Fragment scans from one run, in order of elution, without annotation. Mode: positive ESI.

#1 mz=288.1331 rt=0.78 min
| m/z | rel. int. |
|---|---|
| 102.0556 | 22 |
| 115.1295 | 6 |
| 123.0802 | 12 |
| 148.0603 | 11 |
| 171.1105 | 8 |
| 209.1374 | 9 |
| 212.0683 | 7 |
| 212.2547 | 3 |
| 216.8926 | 10 |
| 228.1203 | 100 |
| 241.0395 | 12 |
| 242.1371 | 11 |
| 269.0018 | 8 |
| 270.1333 | 10 |
| 272.1626 | 8 |
| 277.0164 | 6 |
| 280.9166 | 4 |

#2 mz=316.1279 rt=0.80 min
| m/z | rel. int. |
|---|---|
| 88.0373 | 10 |
| 95.0846 | 18 |
| 102.0541 | 9 |
| 123.0793 | 15 |
| 157.0839 | 8 |
| 158.1133 | 10 |
| 203.1050 | 10 |
| 211.1118 | 3 |
| 224.1257 | 6 |
| 228.1228 | 100 |
| 229.1260 | 18 |
| 251.9174 | 12 |
| 266.9432 | 11 |
| 271.1343 | 5 |
| 271.9244 | 16 |
| 288.1403 | 10 |
| 293.9319 | 11 |
| 295.9141 | 12 |
| 299.9106 | 15 |
| 302.0733 | 2 |

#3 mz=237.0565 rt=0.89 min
| m/z | rel. int. |
|---|---|
| 86.0577 | 16 |
| 112.9901 | 13 |
| 131.0020 | 21 |
| 131.0745 | 19 |
| 137.9261 | 4 |
| 171.0292 | 16 |
| 173.0472 | 17 |
| 191.0559 | 60 |
| 197.9846 | 14 |
| 209.0681 | 28 |
| 219.0529 | 100 |
| 219.1512 | 9 |
| 220.0509 | 25 |

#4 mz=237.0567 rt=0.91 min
| m/z | rel. int. |
|---|---|
| 120.0840 | 15 |
| 133.0172 | 15 |
| 133.0978 | 4 |
| 151.0241 | 13 |
| 173.0440 | 10 |
| 191.0541 | 14 |
| 193.9564 | 12 |
| 208.0273 | 6 |
| 209.0725 | 28 |
| 211.0019 | 9 |
| 212.9346 | 14 |
| 214.9268 | 10 |
| 215.1861 | 2 |
| 218.9931 | 10 |
| 219.0547 | 100 |
| 220.0565 | 9 |
| 221.1405 | 6 |

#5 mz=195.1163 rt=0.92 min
| m/z | rel. int. |
|---|---|
| 89.0611 | 55 |
| 133.0833 | 100 |
| 135.0426 | 21 |
| 137.0355 | 20 |
| 154.9654 | 30 |
| 158.9735 | 29 |
| 166.0948 | 6 |
| 171.0251 | 22 |
| 176.0047 | 25 |
| 176.9858 | 85 |
| 177.1218 | 25 |
| 190.9927 | 18 |
| 195.1200 | 80 |

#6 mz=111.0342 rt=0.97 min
| m/z | rel. int. |
|---|---|
| 79.0173 | 100 |
| 82.0227 | 58 |
| 99.0992 | 14 |
| 107.1457 | 8 |

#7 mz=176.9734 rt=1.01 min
| m/z | rel. int. |
|---|---|
| 76.0368 | 35 |
| 125.0921 | 21 |
| 152.0593 | 21 |
| 152.9924 | 27 |
| 158.0009 | 100 |
| 158.9630 | 24 |
| 159.0121 | 18 |
| 159.9671 | 19 |
| 166.0289 | 5 |
| 174.9824 | 29 |

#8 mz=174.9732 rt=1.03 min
| m/z | rel. int. |
|---|---|
| 92.9494 | 11 |
| 109.0476 | 10 |
| 111.1041 | 13 |
| 111.1317 | 9 |
| 111.9693 | 11 |
| 116.9744 | 18 |
| 139.0724 | 8 |
| 156.9599 | 19 |
| 159.0762 | 11 |
| 174.9761 | 100 |

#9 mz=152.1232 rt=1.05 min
| m/z | rel. int. |
|---|---|
| 92.8965 | 14 |
| 117.0886 | 28 |
| 117.1346 | 20 |
| 125.0048 | 25 |
| 132.9967 | 22 |
| 135.0413 | 14 |
| 135.0972 | 100 |
| 141.0579 | 20 |

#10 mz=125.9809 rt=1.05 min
| m/z | rel. int. |
|---|---|
| 79.0155 | 46 |
| 80.9894 | 77 |
| 84.0474 | 67 |
| 89.9342 | 67 |
| 114.0448 | 100 |
| 115.0050 | 55 |

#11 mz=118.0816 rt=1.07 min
| m/z | rel. int. |
|---|---|
| 97.0070 | 33 |
| 100.9942 | 29 |
| 101.0632 | 31 |
| 118.0842 | 100 |

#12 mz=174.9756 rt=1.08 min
| m/z | rel. int. |
|---|---|
| 106.9881 | 6 |
| 132.0356 | 21 |
| 138.9597 | 14 |
| 156.9550 | 23 |
| 171.8992 | 7 |
| 174.9744 | 100 |

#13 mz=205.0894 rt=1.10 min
| m/z | rel. int. |
|---|---|
| 86.0619 | 2 |
| 134.9442 | 3 |
| 146.0589 | 26 |
| 147.0642 | 6 |
| 159.0903 | 2 |
| 170.9557 | 2 |
| 186.0781 | 3 |
| 188.0702 | 100 |

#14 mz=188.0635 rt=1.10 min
| m/z | rel. int. |
|---|---|
| 146.0613 | 100 |
| 162.0075 | 68 |
| 170.9616 | 42 |
| 171.0586 | 32 |

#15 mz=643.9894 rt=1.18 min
| m/z | rel. int. |
|---|---|
| 157.0852 | 72 |
| 368.3409 | 100 |
| 506.8270 | 56 |
| 546.3097 | 75 |
| 546.7510 | 16 |
| 555.3095 | 71 |
| 598.8149 | 89 |
| 599.7805 | 79 |

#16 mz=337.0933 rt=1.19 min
| m/z | rel. int. |
|---|---|
| 172.8473 | 18 |
| 202.0426 | 49 |
| 220.1360 | 100 |
| 240.0898 | 18 |
| 270.9759 | 80 |
| 274.8836 | 63 |
| 284.8738 | 67 |
| 335.2187 | 65 |

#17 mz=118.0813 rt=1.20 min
| m/z | rel. int. |
|---|---|
| 116.9301 | 24 |
| 118.0230 | 28 |
| 118.0855 | 100 |
| 118.1372 | 8 |

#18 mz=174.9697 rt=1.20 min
| m/z | rel. int. |
|---|---|
| 82.0434 | 13 |
| 125.0008 | 100 |
| 140.9564 | 59 |
| 150.0455 | 59 |
| 156.9678 | 61 |
| 158.9648 | 61 |

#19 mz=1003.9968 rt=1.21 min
| m/z | rel. int. |
|---|---|
| 86.9069 | 7 |
| 88.1176 | 12 |
| 175.0280 | 18 |
| 188.0799 | 13 |
| 414.9108 | 4 |
| 427.1112 | 13 |
| 510.7478 | 6 |
| 545.9487 | 14 |
| 595.9847 | 3 |
| 601.9204 | 10 |
| 649.2481 | 15 |
| 715.7687 | 12 |
| 769.6382 | 13 |
| 943.9917 | 100 |
| 945.0116 | 32 |
| 946.0337 | 9 |

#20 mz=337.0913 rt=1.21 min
| m/z | rel. int. |
|---|---|
| 115.0801 | 65 |
| 255.0622 | 93 |
| 279.8848 | 100 |
| 318.1360 | 30 |
| 330.9973 | 16 |
| 333.2142 | 55 |
| 335.1806 | 63 |

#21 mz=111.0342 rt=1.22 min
| m/z | rel. int. |
|---|---|
| 79.0163 | 54 |
| 88.0224 | 100 |
| 91.0584 | 41 |
| 99.0114 | 45 |

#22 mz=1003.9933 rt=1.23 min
| m/z | rel. int. |
|---|---|
| 84.9090 | 15 |
| 157.0435 | 4 |
| 157.0840 | 9 |
| 453.9409 | 6 |
| 741.8973 | 8 |
| 862.6641 | 21 |
| 896.6085 | 6 |
| 903.6700 | 11 |
| 936.1207 | 3 |
| 940.2979 | 3 |
| 943.8875 | 10 |
| 943.9260 | 11 |
| 943.9957 | 100 |
| 944.0942 | 3 |
| 944.9926 | 34 |
| 946.0052 | 18 |
| 950.4805 | 3 |

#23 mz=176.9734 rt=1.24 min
| m/z | rel. int. |
|---|---|
| 129.9964 | 44 |
| 158.9695 | 78 |
| 159.0048 | 47 |
| 159.9566 | 40 |
| 159.9751 | 49 |
| 176.9772 | 100 |

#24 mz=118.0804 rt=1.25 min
| m/z | rel. int. |
|---|---|
| 118.0294 | 11 |
| 118.0852 | 100 |
| 118.5449 | 7 |

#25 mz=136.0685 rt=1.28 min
| m/z | rel. int. |
|---|---|
| 92.0557 | 100 |
| 119.0459 | 70 |

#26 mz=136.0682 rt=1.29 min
| m/z | rel. int. |
|---|---|
| 89.0602 | 99 |
| 119.0629 | 100 |

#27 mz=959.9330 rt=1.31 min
| m/z | rel. int. |
|---|---|
| 271.0568 | 56 |
| 361.4040 | 17 |
| 417.9296 | 77 |
| 678.7078 | 42 |
| 717.6892 | 100 |
| 834.6399 | 70 |
| 888.4149 | 59 |
| 924.2268 | 17 |
| 958.0109 | 47 |

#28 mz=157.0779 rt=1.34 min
| m/z | rel. int. |
|---|---|
| 101.9473 | 77 |
| 102.9697 | 58 |
| 111.9729 | 57 |
| 115.9681 | 100 |
| 120.9798 | 53 |
| 133.9650 | 44 |

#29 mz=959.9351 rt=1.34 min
| m/z | rel. int. |
|---|---|
| 411.9791 | 16 |
| 470.0189 | 100 |
| 531.1805 | 39 |
| 663.7928 | 88 |
| 847.9316 | 42 |
| 865.7670 | 23 |
| 866.2657 | 69 |
| 869.6876 | 58 |
| 944.9570 | 32 |
| 957.9521 | 32 |
| 957.9949 | 37 |

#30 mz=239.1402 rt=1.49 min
| m/z | rel. int. |
|---|---|
| 84.9546 | 49 |
| 89.0574 | 55 |
| 119.0845 | 67 |
| 133.0859 | 100 |
| 133.1056 | 49 |
| 149.0617 | 12 |
| 149.1940 | 12 |
| 176.0119 | 13 |
| 177.1085 | 100 |
| 196.8393 | 52 |
| 218.9413 | 54 |
| 219.9609 | 56 |
| 224.0228 | 50 |

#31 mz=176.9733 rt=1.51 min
| m/z | rel. int. |
|---|---|
| 133.9772 | 66 |
| 136.0721 | 85 |
| 141.9680 | 41 |
| 157.9781 | 61 |
| 157.9992 | 61 |
| 159.9660 | 100 |
| 167.0224 | 46 |

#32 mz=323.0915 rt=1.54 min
| m/z | rel. int. |
|---|---|
| 101.0590 | 13 |
| 115.0759 | 22 |
| 146.1121 | 5 |
| 207.0542 | 46 |
| 233.0731 | 34 |
| 235.0502 | 28 |
| 251.0812 | 15 |
| 251.2806 | 4 |
| 263.9308 | 8 |
| 277.0963 | 100 |
| 278.1037 | 16 |
| 279.1006 | 20 |
| 295.1126 | 21 |
| 298.8882 | 25 |
| 321.3618 | 19 |

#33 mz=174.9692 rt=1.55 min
| m/z | rel. int. |
|---|---|
| 117.9543 | 43 |
| 120.9518 | 38 |
| 156.9625 | 100 |

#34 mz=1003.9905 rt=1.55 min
| m/z | rel. int. |
|---|---|
| 136.0756 | 16 |
| 230.9075 | 3 |
| 447.9501 | 12 |
| 764.3951 | 16 |
| 772.8317 | 9 |
| 793.6687 | 11 |
| 943.9153 | 9 |
| 943.9988 | 100 |
| 944.0856 | 10 |
| 944.1810 | 16 |
| 944.9929 | 55 |
| 945.9684 | 6 |

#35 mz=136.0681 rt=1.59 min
| m/z | rel. int. |
|---|---|
| 80.4180 | 95 |
| 87.1645 | 100 |

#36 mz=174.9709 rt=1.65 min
| m/z | rel. int. |
|---|---|
| 116.0659 | 36 |
| 145.0484 | 55 |
| 153.9532 | 35 |
| 156.9746 | 34 |
| 159.0737 | 20 |
| 174.9692 | 100 |

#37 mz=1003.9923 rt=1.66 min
| m/z | rel. int. |
|---|---|
| 241.9225 | 3 |
| 403.6654 | 3 |
| 683.0708 | 5 |
| 719.6799 | 15 |
| 769.9831 | 5 |
| 780.5673 | 13 |
| 789.9566 | 7 |
| 834.6451 | 8 |
| 864.8444 | 12 |
| 871.8036 | 9 |
| 922.0077 | 7 |
| 922.1655 | 10 |
| 943.9848 | 100 |
| 944.1642 | 11 |
| 945.0112 | 27 |
| 946.0238 | 5 |
| 952.0519 | 3 |

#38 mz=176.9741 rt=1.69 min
| m/z | rel. int. |
|---|---|
| 99.0777 | 30 |
| 121.0601 | 15 |
| 125.0059 | 100 |
| 132.0395 | 75 |
| 133.9786 | 43 |
| 135.9483 | 68 |
| 136.0713 | 46 |
| 140.9577 | 39 |
| 159.9649 | 58 |
| 174.9755 | 61 |

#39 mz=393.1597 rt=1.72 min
| m/z | rel. int. |
|---|---|
| 78.0413 | 10 |
| 192.0963 | 7 |
| 194.9203 | 54 |
| 242.0082 | 28 |
| 263.8914 | 76 |
| 277.0914 | 19 |
| 300.0536 | 31 |
| 339.8811 | 55 |
| 346.1051 | 23 |
| 351.8693 | 64 |
| 354.8762 | 15 |
| 361.1452 | 100 |
| 362.1416 | 35 |
| 380.9093 | 59 |
| 391.2522 | 43 |

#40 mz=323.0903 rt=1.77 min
| m/z | rel. int. |
|---|---|
| 120.0247 | 2 |
| 181.0335 | 3 |
| 207.0471 | 11 |
| 215.0571 | 6 |
| 225.0854 | 8 |
| 231.0519 | 15 |
| 233.0701 | 10 |
| 234.0766 | 7 |
| 251.0828 | 34 |
| 266.9442 | 7 |
| 277.0244 | 6 |
| 277.0937 | 100 |
| 277.1433 | 5 |
| 277.7276 | 3 |
| 278.0959 | 6 |
| 279.1035 | 12 |
| 283.9143 | 7 |
| 295.1116 | 7 |

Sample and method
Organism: Homo sapiens
Acquired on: maXis
Method: C18 reverse phase, ESI positive, maXis
Clinical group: healthy
Material: facial skin swab
Extract: ethanol-water 1:1
Project: Shiseido skin samples
